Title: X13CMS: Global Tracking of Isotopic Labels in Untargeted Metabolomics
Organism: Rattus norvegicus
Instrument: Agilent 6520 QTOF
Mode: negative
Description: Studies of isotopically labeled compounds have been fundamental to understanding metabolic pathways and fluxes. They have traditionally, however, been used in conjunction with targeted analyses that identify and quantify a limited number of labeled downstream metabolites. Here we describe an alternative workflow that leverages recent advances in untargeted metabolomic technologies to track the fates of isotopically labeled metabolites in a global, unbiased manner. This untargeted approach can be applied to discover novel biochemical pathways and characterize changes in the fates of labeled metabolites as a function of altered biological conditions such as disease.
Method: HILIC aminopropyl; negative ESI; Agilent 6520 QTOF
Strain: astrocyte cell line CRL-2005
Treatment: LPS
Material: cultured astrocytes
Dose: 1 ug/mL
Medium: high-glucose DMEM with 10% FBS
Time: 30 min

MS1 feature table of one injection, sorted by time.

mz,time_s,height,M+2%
786.851,1117,3.8e3,-
683.942,1117,3.4e3,-
563.967,1117,3.4e3,-
411.976,1117,3.1e3,-
799.871,1117,3.0e3,-
823.901,1117,2.8e3,-
785.894,1117,2.7e3,-
495.046,1117,2.6e3,-
881.853,1117,2.5e3,-
541.993,1118,6.7e3,-
517.947,1118,4.7e3,-
318.886,1118,4.4e3,-
536.854,1118,4.2e3,-
739.898,1118,3.6e3,-
654.771,1118,3.2e3,-
621.921,1118,3.2e3,-
482.894,1118,3.0e3,-
396.893,1119,9.5e3,-
459.991,1119,7.5e3,-
461.069,1119,4.1e3,-
774.951,1119,3.5e3,-
514.809,1119,3.1e3,-
587.995,1119,2.8e3,-
761.870,1119,2.8e3,-
377.991,1120,8.8e3,-
505.092,1120,4.2e3,-
481.970,1120,3.9e3,-
763.934,1120,3.3e3,-
587.096,1120,3.1e3,-
619.927,1120,3.0e3,-
211.063,1120,3.0e3,-
645.944,1120,3.0e3,-
499.040,1120,3.0e3,-
424.012,1121,4.2e3,-
379.068,1121,3.5e3,-
657.898,1121,3.1e3,-
656.772,1121,2.6e3,-
625.988,1121,2.5e3,-
765.923,1121,2.5e3,-
456.852,1122,3.9e3,-
643.965,1122,3.8e3,-
374.847,1123,3.7e3,-
775.834,1123,2.9e3,-
679.874,1123,2.7e3,-
316.888,1124,1.2e4,-
232.889,1124,5.3e3,-
479.973,1124,5.1e3,-
725.956,1124,3.3e3,-
575.906,1124,3.3e3,-
703.906,1124,2.9e3,-
331.114,1124,2.6e3,-
727.917,1124,2.5e3,-
601.028,1124,2.5e3,-
681.942,1125,4.0e3,-
454.851,1125,3.1e3,-
297.066,1125,3.0e3,-
265.046,1125,2.8e3,-
701.911,1125,2.6e3,-
854.950,1125,2.6e3,-
857.835,1125,2.5e3,-
785.872,1125,2.4e3,-
234.886,1126,5.2e3,-
705.975,1126,3.7e3,-
372.849,1126,3.2e3,-
214.005,1126,3.1e3,-
717.856,1126,2.9e3,-
773.829,1126,2.7e3,-
292.844,1127,7.3e3,-
157.028,1127,3.3e3,-
763.921,1127,3.0e3,-
539.927,1127,2.9e3,-
736.783,1127,2.6e3,-
273.941,1127,2.5e3,-
156.966,1127,2.4e3,-
353.946,1128,5.5e3,-
290.847,1128,5.4e3,-
537.929,1128,2.8e3,-
635.873,1128,2.7e3,-
437.947,1129,3.1e3,-
495.905,1129,2.8e3,-
296.925,1129,2.5e3,-
174.930,1129,5.4e3,-
519.022,1129,2.8e3,-
295.988,1130,7.2e3,-
397.971,1130,6.1e3,-
263.011,1130,4.6e3,-
294.841,1130,3.8e3,-
482.898,1130,3.0e3,-
654.777,1130,2.9e3,-
635.859,1130,2.8e3,-
170.042,1131,4.8e3,-
399.968,1131,4.2e3,-
342.010,1131,4.1e3,-
220.032,1131,3.9e3,-
493.905,1131,2.8e3,-
413.902,1131,2.7e3,-
457.927,1131,2.5e3,-
619.921,1131,2.4e3,-
435.949,1132,4.9e3,-
375.925,1132,3.3e3,-
297.985,1132,3.0e3,-
281.246,1132,2.5e3,-
379.988,1133,3.3e3,-
402.963,1133,2.8e3,-
166.012,1133,2.7e3,-
253.035,1133,2.4e3,-
761.858,1134,2.6e3,-
411.901,1134,2.5e3,-
300.111,1135,3.0e3,-
577.904,1135,2.9e3,-
575.900,1135,2.8e3,-
260.008,1135,2.5e3,-
331.899,1136,2.7e3,-
645.917,1136,2.6e3,-
220.029,1137,5.1e3,-
659.900,1137,2.8e3,-
355.944,1138,3.5e3,-
167.967,1138,3.4e3,-
263.050,1138,3.2e3,-
329.902,1138,3.0e3,-
349.883,1138,2.6e3,-
63.963,1138,2.5e3,-
133.980,1139,1.1e4,-
165.970,1139,9.1e3,-
455.930,1139,3.3e3,-
216.064,1139,3.1e3,-
186.037,1140,7.1e3,-
229.078,1140,4.3e3,-
724.887,1140,3.2e3,-
543.986,1140,2.6e3,-
301.095,1141,6.1e3,-
373.928,1141,3.4e3,-
351.881,1141,3.0e3,-
254.025,1141,2.9e3,-
519.025,1141,2.5e3,-
271.944,1142,3.3e3,-
250.056,1142,2.8e3,-
258.011,1143,6.5e3,-
317.966,1143,3.1e3,-
389.017,1143,2.5e3,-
315.969,1144,4.6e3,-
345.000,1144,3.9e3,-
294.095,1144,3.5e3,-
231.066,1144,3.4e3,-
705.961,1144,2.5e3,-
257.074,1144,1.1e4,-
275.106,1144,4.4e3,-
235.965,1144,3.6e3,-
291.925,1144,3.2e3,-
690.977,1144,3.2e3,-
355.023,1144,2.6e3,-
260.010,1145,2.4e3,-
276.062,1146,6.2e3,-
315.110,1146,3.4e3,-
635.858,1146,2.9e3,-
269.086,1146,2.8e3,-
437.026,1146,2.6e3,-
242.074,1147,1.1e4,-
298.112,1147,9.1e3,-
344.135,1147,7.7e3,-
461.984,1147,3.5e3,-
519.936,1147,3.3e3,-
293.922,1147,3.0e3,-
414.184,1147,2.8e3,-
148.980,1148,5.3e3,-
369.020,1148,4.2e3,-
288.076,1148,3.3e3,-
329.134,1148,2.6e3,-
233.967,1149,5.6e3,-
214.036,1149,3.2e3,-
324.077,1149,2.8e3,-
508.057,1149,2.6e3,-
75.028,1149,2.5e3,-
331.129,1150,8.2e3,-
508.992,1150,3.2e3,-
120.054,1150,3.1e3,-
450.104,1150,3.0e3,-
179.044,1150,2.4e3,-
130.957,1151,4.6e3,-
357.131,1152,6.6e3,-
325.121,1152,2.9e3,-
404.014,1152,2.7e3,-
623.979,1152,2.5e3,-
413.044,1152,2.4e3,-
368.102,1153,3.6e3,-
637.073,1153,3.3e3,-
406.078,1153,3.0e3,-
413.049,1153,2.9e3,-
624.891,1153,2.4e3,-
371.143,1154,3.2e3,-
426.060,1154,3.2e3,-
325.118,1154,2.8e3,-
439.994,1154,2.5e3,-
248.043,1155,3.0e3,-
464.033,1155,2.8e3,-
488.079,1155,2.6e3,-
304.057,1156,2.4e3,-
217.030,1157,5.0e3,-
263.047,1157,4.2e3,-
382.035,1157,3.0e3,-
215.039,1158,1.3e4,-
344.060,1158,4.5e3,-
300.036,1158,2.7e3,-
588.984,1159,4.2e3,-
331.049,1159,2.8e3,-
392.072,1159,2.7e3,-
473.070,1160,9.6e3,-
261.054,1160,8.9e3,-
402.944,1160,3.8e3,-
590.982,1161,3.1e3,-
695.030,1161,2.4e3,-
555.072,1163,5.6e3,-
307.013,1163,2.5e3,-
227.198,1164,2.9e3,-
369.022,1165,5.9e3,-
724.798,1166,2.9e3,-
88.040,1167,9.6e3,-
613.029,1167,4.2e3,-
533.023,1168,3.0e3,-
624.895,1168,2.9e3,-
622.894,1168,2.8e3,-
285.093,1170,3.2e3,-
646.937,1170,2.6e3,-
531.028,1171,6.4e3,-
506.983,1171,5.8e3,-
753.755,1171,2.4e3,-
402.938,1172,6.0e3,-
566.939,1172,3.9e3,-
389.008,1172,3.1e3,-
568.976,1172,2.8e3,-
900.537,1172,2.5e3,-
718.827,1173,2.6e3,-
449.026,1174,1.0e4,-
392.068,1174,2.5e3,-
424.981,1175,8.6e3,-
564.937,1175,3.7e3,-
670.985,1175,3.3e3,-
675.026,1175,2.8e3,-
518.851,1175,2.8e3,-
626.926,1175,2.6e3,-
508.982,1176,4.4e3,-
145.998,1176,2.9e3,-
648.938,1176,2.9e3,-
650.976,1176,2.6e3,-
666.686,1176,2.4e3,-
542.896,1177,3.5e3,-
167.046,1177,2.6e3,-
540.890,1179,2.8e3,-
834.822,1179,2.6e3,-
307.008,1179,2.6e3,-
600.851,1179,2.4e3,-
426.982,1180,5.7e3,-
451.023,1180,4.2e3,-
652.984,1180,2.5e3,-
617.073,1181,3.2e3,-
892.837,1182,3.1e3,-
959.553,1182,2.4e3,-
482.937,1183,5.1e3,-
484.941,1183,4.5e3,-
559.117,1183,3.5e3,-
758.620,1183,2.4e3,-
400.935,1184,6.4e3,-
725.722,1184,2.4e3,-
342.979,1185,1.1e4,-
310.069,1185,3.3e3,-
227.196,1185,3.1e3,-
675.029,1185,2.5e3,-
568.980,1187,3.6e3,-
892.828,1187,3.5e3,-
844.586,1187,2.6e3,-
344.981,1188,8.0e3,-
314.114,1188,4.3e3,-
754.709,1188,2.8e3,-
477.116,1189,5.5e3,-
460.896,1189,4.3e3,-
809.749,1189,3.3e3,-
285.095,1189,3.2e3,-
535.073,1190,4.9e3,-
570.984,1190,3.5e3,-
593.028,1190,3.4e3,-
513.026,1191,4.1e3,-
784.697,1191,2.8e3,-
863.814,1191,2.6e3,-
595.028,1191,2.6e3,-
948.821,1192,7.7e3,-
691.836,1192,3.2e3,-
784.711,1192,3.0e3,-
307.008,1192,2.5e3,-
833.863,1192,2.5e3,-
291.129,1193,6.1e3,-
950.812,1193,5.2e3,-
206.019,1193,4.4e3,-
804.840,1193,3.3e3,-
628.938,1193,2.9e3,-
952.759,1193,2.8e3,-
626.934,1193,2.7e3,-
893.781,1193,2.6e3,-
862.824,1193,2.5e3,-
664.854,1194,1.1e4,-
395.113,1194,7.6e3,-
287.019,1194,7.3e3,-
373.066,1194,7.2e3,-
655.032,1194,5.1e3,-
805.842,1194,4.0e3,-
747.881,1194,3.8e3,-
842.692,1194,3.6e3,-
835.821,1194,3.6e3,-
865.792,1194,2.8e3,-
807.820,1194,2.5e3,-
548.938,1195,8.4e3,-
453.071,1195,6.9e3,-
714.990,1195,6.1e3,-
770.947,1195,5.1e3,-
511.027,1195,4.9e3,-
777.851,1195,4.0e3,-
167.044,1195,3.6e3,-
310.069,1195,3.4e3,-
693.824,1195,3.4e3,-
949.814,1195,3.3e3,-
891.849,1195,3.2e3,-
886.880,1195,3.1e3,-
599.073,1195,3.1e3,-
837.764,1195,2.8e3,-
455.067,1195,2.7e3,-
433.022,1195,2.5e3,-
772.948,1196,8.0e3,68
657.031,1196,4.9e3,-
597.075,1196,4.1e3,-
831.906,1196,4.0e3,-
834.848,1196,4.0e3,-
608.893,1196,4.0e3,-
781.766,1196,3.8e3,-
1064.739,1196,3.7e3,-
775.862,1196,3.4e3,-
1114.873,1196,2.8e3,-
1005.789,1196,2.6e3,-
662.857,1197,1.3e4,-
722.812,1197,1.0e4,-
888.865,1197,7.4e3,103
832.902,1197,7.1e3,-
779.779,1197,4.0e3,-
900.613,1197,3.3e3,-
481.161,1197,3.1e3,-
109.040,1197,2.6e3,-
918.843,1197,2.5e3,-
946.825,1198,6.6e3,-
182.040,1198,5.8e3,-
892.839,1198,4.6e3,-
1056.914,1198,4.3e3,87
776.832,1198,4.2e3,-
828.908,1198,4.1e3,-
746.877,1198,3.7e3,-
806.833,1198,3.7e3,-
1116.869,1198,3.4e3,-
716.969,1198,3.3e3,-
864.793,1198,3.1e3,-
919.833,1198,3.0e3,-
717.902,1198,2.9e3,-
776.934,1198,2.9e3,-
944.853,1198,2.8e3,-
688.908,1198,2.7e3,-
1118.856,1198,2.5e3,-
1062.765,1198,2.4e3,-
204.022,1199,1.1e4,-
264.972,1199,5.1e3,-
539.119,1199,4.0e3,-
998.955,1199,3.4e3,-
718.892,1199,3.3e3,-
1000.951,1199,3.1e3,-
550.934,1199,3.0e3,-
860.878,1199,2.9e3,-
720.816,1200,1.1e4,-
830.907,1200,8.5e3,-
1006.780,1200,5.9e3,81
712.989,1200,4.2e3,-
101.071,1200,4.0e3,-
663.857,1200,3.8e3,-
723.806,1200,3.7e3,-
748.865,1200,3.3e3,-
1060.891,1200,2.8e3,-
752.776,1200,2.7e3,-
861.871,1200,2.7e3,-
940.997,1200,2.7e3,-
922.758,1200,2.6e3,-
636.783,1200,2.5e3,-
780.771,1201,1.0e4,-
724.799,1201,5.7e3,-
1004.788,1201,4.6e3,-
750.796,1201,4.1e3,-
947.825,1201,3.2e3,-
837.730,1201,3.0e3,-
810.744,1201,2.6e3,-
726.801,1201,2.5e3,-
602.900,1202,1.0e4,-
782.763,1202,6.9e3,-
660.858,1202,6.4e3,-
956.639,1202,3.7e3,-
1066.731,1202,3.5e3,-
380.889,1203,8.5e3,-
721.815,1203,4.8e3,-
